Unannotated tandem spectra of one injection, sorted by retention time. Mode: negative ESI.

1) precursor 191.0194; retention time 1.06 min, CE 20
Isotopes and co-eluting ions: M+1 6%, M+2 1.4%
111.0079; 100

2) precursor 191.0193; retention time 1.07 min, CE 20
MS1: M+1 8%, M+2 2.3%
123.9587; 100

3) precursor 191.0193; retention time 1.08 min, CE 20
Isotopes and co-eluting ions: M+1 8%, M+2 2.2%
111.0086; 100

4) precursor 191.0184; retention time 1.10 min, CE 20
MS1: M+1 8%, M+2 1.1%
112.0081; 100

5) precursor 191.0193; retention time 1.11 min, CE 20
111.0117; 100

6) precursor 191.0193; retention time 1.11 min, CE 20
111.0105; 100

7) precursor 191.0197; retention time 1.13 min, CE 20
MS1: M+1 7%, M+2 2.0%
111.0043; 100

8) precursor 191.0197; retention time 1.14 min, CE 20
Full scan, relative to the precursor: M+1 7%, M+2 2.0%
111.0062; 100

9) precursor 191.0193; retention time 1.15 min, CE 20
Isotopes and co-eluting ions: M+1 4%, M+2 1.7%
111.0067; 100

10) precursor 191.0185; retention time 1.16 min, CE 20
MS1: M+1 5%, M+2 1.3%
111.0062; 100

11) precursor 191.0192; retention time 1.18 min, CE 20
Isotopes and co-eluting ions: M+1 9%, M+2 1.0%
148.9328; 100

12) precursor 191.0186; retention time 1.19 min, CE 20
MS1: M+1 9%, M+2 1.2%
111.0115; 100

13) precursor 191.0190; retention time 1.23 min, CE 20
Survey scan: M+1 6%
111.0042; 100

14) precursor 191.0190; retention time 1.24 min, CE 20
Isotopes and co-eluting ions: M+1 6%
191.0413; 100

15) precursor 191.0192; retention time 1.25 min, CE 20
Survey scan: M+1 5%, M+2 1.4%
111.0062; 100

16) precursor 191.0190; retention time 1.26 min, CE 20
111.0146; 100

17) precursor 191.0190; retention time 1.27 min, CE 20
111.0062; 100

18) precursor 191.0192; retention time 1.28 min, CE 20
111.0083; 100

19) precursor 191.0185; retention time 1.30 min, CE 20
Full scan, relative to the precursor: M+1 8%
111.0004; 100

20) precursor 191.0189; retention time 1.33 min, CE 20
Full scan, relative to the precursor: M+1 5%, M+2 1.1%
111.0087; 100

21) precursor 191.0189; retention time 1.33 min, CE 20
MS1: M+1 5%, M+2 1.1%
148.9156; 100

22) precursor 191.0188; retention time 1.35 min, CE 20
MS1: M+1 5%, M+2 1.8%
111.0105; 100

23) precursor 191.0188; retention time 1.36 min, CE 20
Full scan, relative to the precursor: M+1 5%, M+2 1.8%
111.0073; 100

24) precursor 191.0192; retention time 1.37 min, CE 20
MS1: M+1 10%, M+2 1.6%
111.0068; 100

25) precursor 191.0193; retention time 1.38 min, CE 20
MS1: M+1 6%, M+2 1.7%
147.0333; 100

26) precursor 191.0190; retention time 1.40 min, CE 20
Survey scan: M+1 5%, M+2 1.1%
191.0213; 100

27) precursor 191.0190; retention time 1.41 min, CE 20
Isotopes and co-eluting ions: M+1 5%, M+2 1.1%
111.0150; 100

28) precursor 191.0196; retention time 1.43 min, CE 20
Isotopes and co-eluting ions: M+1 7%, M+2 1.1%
111.0087; 100

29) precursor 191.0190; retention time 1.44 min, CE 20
164.0277; 100

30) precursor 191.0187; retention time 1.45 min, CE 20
139.0273; 100

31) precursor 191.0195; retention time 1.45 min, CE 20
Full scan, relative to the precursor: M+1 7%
154.0285; 100

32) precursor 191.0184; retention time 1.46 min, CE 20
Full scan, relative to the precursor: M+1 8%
147.0066; 100

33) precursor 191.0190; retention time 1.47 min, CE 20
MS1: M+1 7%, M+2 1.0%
107.6466; 100

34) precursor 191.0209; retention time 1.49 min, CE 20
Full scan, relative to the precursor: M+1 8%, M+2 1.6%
112.0088; 100

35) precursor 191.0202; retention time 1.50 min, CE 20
111.0076; 100

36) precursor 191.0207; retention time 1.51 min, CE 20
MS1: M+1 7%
147.0103; 100

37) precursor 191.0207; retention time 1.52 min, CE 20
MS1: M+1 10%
112.0118; 100

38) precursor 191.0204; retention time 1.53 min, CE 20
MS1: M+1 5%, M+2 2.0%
109.0305; 100

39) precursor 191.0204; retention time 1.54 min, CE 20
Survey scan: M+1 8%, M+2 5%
111.0224; 100

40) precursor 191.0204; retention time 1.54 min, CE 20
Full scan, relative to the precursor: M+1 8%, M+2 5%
111.0094; 100

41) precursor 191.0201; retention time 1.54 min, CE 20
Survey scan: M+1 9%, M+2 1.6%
111.0008; 100

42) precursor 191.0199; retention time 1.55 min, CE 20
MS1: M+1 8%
111.0096; 100

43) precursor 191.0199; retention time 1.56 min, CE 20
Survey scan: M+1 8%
111.0074; 100

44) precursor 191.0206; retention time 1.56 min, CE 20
111.0043; 100

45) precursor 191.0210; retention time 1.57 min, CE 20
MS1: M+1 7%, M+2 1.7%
134.1828; 100

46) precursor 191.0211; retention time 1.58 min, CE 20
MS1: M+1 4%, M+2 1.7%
111.0113; 100

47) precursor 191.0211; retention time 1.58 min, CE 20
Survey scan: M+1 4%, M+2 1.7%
111.0116; 100

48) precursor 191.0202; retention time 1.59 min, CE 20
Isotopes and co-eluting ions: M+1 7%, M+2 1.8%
111.0040; 100

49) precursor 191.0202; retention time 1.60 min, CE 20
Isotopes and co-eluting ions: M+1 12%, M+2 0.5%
111.0083; 100

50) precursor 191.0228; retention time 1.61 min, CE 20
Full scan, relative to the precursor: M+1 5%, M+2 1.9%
111.0053; 100

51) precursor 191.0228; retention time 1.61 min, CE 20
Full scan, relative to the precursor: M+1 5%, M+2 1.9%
111.0148; 100 / 164.0285; 23

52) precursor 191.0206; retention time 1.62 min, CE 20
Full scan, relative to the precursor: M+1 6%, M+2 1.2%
111.0102; 100

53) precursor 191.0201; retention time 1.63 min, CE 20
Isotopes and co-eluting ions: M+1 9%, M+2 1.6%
111.0134; 100

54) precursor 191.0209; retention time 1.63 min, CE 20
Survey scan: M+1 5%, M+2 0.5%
111.0101; 100

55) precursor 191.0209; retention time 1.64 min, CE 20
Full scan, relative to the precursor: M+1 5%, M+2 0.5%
111.0113; 100

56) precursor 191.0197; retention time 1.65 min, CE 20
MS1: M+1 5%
111.0055; 100

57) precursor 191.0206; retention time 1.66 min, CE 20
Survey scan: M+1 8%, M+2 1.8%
111.0105; 100

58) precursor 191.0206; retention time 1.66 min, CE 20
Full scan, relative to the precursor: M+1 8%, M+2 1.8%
111.0032; 100

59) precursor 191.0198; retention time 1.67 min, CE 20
111.0077; 100

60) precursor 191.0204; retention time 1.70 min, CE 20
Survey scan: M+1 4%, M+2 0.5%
111.0075; 100

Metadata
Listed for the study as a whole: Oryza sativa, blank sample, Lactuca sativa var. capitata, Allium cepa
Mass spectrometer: Waters Xevo G2 Q-Tof
This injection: biomaterial provider: Hoshi University; tissue: fruit storage parenchyma(fruit flesh), septum; organism: Citrus sphaerocarpa
Data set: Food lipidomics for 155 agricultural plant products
